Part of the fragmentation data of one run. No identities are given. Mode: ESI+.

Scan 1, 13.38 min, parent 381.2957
| m/z | rel. int. |
|---|---|
| 283.327 | 33 |
| 296.141 | 36 |
| 321.390 | 100 |
| 325.279 | 42 |
| 335.346 | 38 |
| 345.345 | 23 |
| 349.383 | 35 |
| 363.367 | 83 |
| 364.423 | 38 |
| 371.949 | 36 |

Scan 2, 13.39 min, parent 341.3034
| m/z | rel. int. |
|---|---|
| 109.118 | 23 |
| 111.112 | 16 |
| 123.108 | 21 |
| 137.157 | 15 |
| 151.147 | 7 |
| 165.208 | 6 |
| 201.126 | 5 |
| 249.292 | 8 |
| 285.319 | 100 |
| 309.305 | 6 |

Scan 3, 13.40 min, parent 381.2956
| m/z | rel. int. |
|---|---|
| 216.206 | 24 |
| 283.346 | 34 |
| 321.342 | 87 |
| 322.153 | 30 |
| 335.366 | 29 |
| 336.353 | 79 |
| 337.170 | 25 |
| 338.227 | 23 |
| 349.377 | 52 |
| 363.417 | 100 |

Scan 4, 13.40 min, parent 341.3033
| m/z | rel. int. |
|---|---|
| 109.116 | 23 |
| 123.108 | 23 |
| 137.156 | 11 |
| 151.111 | 8 |
| 165.169 | 6 |
| 187.127 | 4 |
| 249.277 | 9 |
| 267.319 | 23 |
| 285.357 | 100 |
| 309.376 | 6 |

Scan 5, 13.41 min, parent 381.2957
| m/z | rel. int. |
|---|---|
| 177.150 | 18 |
| 210.010 | 24 |
| 283.335 | 50 |
| 294.957 | 21 |
| 323.197 | 26 |
| 325.077 | 24 |
| 336.343 | 100 |
| 349.336 | 48 |
| 363.446 | 54 |
| 372.202 | 19 |

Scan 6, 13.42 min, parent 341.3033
| m/z | rel. int. |
|---|---|
| 109.148 | 100 |
| 111.148 | 60 |
| 123.131 | 98 |
| 137.177 | 59 |
| 173.200 | 17 |
| 187.096 | 21 |
| 193.174 | 14 |
| 201.147 | 16 |
| 215.214 | 20 |
| 309.340 | 27 |

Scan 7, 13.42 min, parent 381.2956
| m/z | rel. int. |
|---|---|
| 283.306 | 25 |
| 321.351 | 88 |
| 325.310 | 29 |
| 336.320 | 100 |
| 338.354 | 31 |
| 345.361 | 25 |
| 348.394 | 24 |
| 349.272 | 59 |
| 363.359 | 75 |
| 372.310 | 48 |

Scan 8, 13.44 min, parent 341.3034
| m/z | rel. int. |
|---|---|
| 109.127 | 25 |
| 111.120 | 16 |
| 123.129 | 22 |
| 137.118 | 15 |
| 151.167 | 7 |
| 187.160 | 5 |
| 249.265 | 13 |
| 267.315 | 31 |
| 285.323 | 100 |
| 309.332 | 8 |

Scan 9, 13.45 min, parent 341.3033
| m/z | rel. int. |
|---|---|
| 109.149 | 23 |
| 111.133 | 13 |
| 123.143 | 19 |
| 137.105 | 11 |
| 151.145 | 6 |
| 201.130 | 6 |
| 249.303 | 9 |
| 267.301 | 25 |
| 285.357 | 100 |
| 309.258 | 11 |

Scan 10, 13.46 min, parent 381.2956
| m/z | rel. int. |
|---|---|
| 279.347 | 16 |
| 321.356 | 100 |
| 323.399 | 21 |
| 335.300 | 46 |
| 336.290 | 93 |
| 337.170 | 17 |
| 345.358 | 40 |
| 349.281 | 70 |
| 350.349 | 20 |
| 362.417 | 17 |

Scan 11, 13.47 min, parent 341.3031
| m/z | rel. int. |
|---|---|
| 109.148 | 100 |
| 123.163 | 83 |
| 137.172 | 48 |
| 151.164 | 29 |
| 187.097 | 24 |
| 193.203 | 18 |
| 201.090 | 22 |
| 277.294 | 24 |
| 309.365 | 50 |
| 323.348 | 21 |

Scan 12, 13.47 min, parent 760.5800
| m/z | rel. int. |
|---|---|
| 478.383 | 47 |
| 479.399 | 21 |
| 496.393 | 100 |
| 497.400 | 43 |
| 502.396 | 32 |
| 503.407 | 23 |
| 504.386 | 59 |
| 505.385 | 16 |
| 522.385 | 17 |
| 577.567 | 21 |

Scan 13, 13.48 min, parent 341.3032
| m/z | rel. int. |
|---|---|
| 123.150 | 19 |
| 125.167 | 5 |
| 137.169 | 14 |
| 151.134 | 7 |
| 187.049 | 6 |
| 201.166 | 5 |
| 249.285 | 9 |
| 277.291 | 5 |
| 285.338 | 100 |
| 323.267 | 6 |

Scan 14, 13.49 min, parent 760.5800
| m/z | rel. int. |
|---|---|
| 478.396 | 41 |
| 479.383 | 19 |
| 496.392 | 100 |
| 497.382 | 42 |
| 502.372 | 30 |
| 503.364 | 25 |
| 504.377 | 57 |
| 505.395 | 17 |
| 522.385 | 15 |
| 577.554 | 18 |

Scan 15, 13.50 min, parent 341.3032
| m/z | rel. int. |
|---|---|
| 123.159 | 100 |
| 137.154 | 78 |
| 151.173 | 42 |
| 165.174 | 27 |
| 173.206 | 26 |
| 187.074 | 33 |
| 201.156 | 32 |
| 277.316 | 31 |
| 309.366 | 73 |
| 323.402 | 35 |

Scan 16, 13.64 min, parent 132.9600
| m/z | rel. int. |
|---|---|
| 87.026 | 10 |
| 88.057 | 6 |
| 89.026 | 100 |
| 101.048 | 68 |

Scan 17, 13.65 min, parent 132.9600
| m/z | rel. int. |
|---|---|
| 87.035 | 8 |
| 88.089 | 5 |
| 89.008 | 100 |
| 91.103 | 3 |
| 101.060 | 63 |

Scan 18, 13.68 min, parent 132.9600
| m/z | rel. int. |
|---|---|
| 87.023 | 7 |
| 88.066 | 5 |
| 89.001 | 100 |
| 90.044 | 4 |
| 101.049 | 66 |
| 105.075 | 11 |

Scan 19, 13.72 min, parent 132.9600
| m/z | rel. int. |
|---|---|
| 87.080 | 9 |
| 88.020 | 3 |
| 88.998 | 100 |
| 101.035 | 66 |
| 105.059 | 10 |

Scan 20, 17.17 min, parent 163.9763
| m/z | rel. int. |
|---|---|
| 117.986 | 21 |
| 131.985 | 100 |
| 133.094 | 3 |
| 134.005 | 52 |
| 135.042 | 3 |

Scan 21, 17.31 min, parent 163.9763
| m/z | rel. int. |
|---|---|
| 117.980 | 18 |
| 131.986 | 100 |
| 133.965 | 47 |

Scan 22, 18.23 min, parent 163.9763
| m/z | rel. int. |
|---|---|
| 117.985 | 18 |
| 131.911 | 100 |
| 132.986 | 3 |
| 133.956 | 48 |
| 135.092 | 4 |

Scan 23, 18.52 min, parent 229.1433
| m/z | rel. int. |
|---|---|
| 111.128 | 7 |
| 129.101 | 38 |
| 141.106 | 4 |
| 147.058 | 46 |
| 193.135 | 13 |
| 197.063 | 5 |
| 211.138 | 100 |

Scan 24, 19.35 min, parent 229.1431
| m/z | rel. int. |
|---|---|
| 129.103 | 39 |
| 141.162 | 5 |
| 147.115 | 45 |
| 193.156 | 12 |
| 197.045 | 4 |
| 211.163 | 100 |
| 211.842 | 4 |

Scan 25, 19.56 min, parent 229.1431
| m/z | rel. int. |
|---|---|
| 111.098 | 7 |
| 129.102 | 35 |
| 141.110 | 5 |
| 147.086 | 45 |
| 193.135 | 12 |
| 197.103 | 5 |
| 211.151 | 100 |

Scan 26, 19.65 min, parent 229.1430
| m/z | rel. int. |
|---|---|
| 111.138 | 7 |
| 129.104 | 38 |
| 141.158 | 5 |
| 147.110 | 43 |
| 193.141 | 12 |
| 197.049 | 5 |
| 211.175 | 100 |

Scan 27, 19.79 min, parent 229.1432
| m/z | rel. int. |
|---|---|
| 83.102 | 5 |
| 111.097 | 7 |
| 129.102 | 33 |
| 147.093 | 42 |
| 193.106 | 12 |
| 197.000 | 4 |
| 211.138 | 100 |

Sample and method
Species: Homo sapiens
MS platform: LTQ Orbitrap Velos (Thermo Scientific)
Study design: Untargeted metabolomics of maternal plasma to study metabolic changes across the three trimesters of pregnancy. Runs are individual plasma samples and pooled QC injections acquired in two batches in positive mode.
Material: maternal plasma
Data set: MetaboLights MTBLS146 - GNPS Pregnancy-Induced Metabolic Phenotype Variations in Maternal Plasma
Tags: Homo sapiens
MassIVE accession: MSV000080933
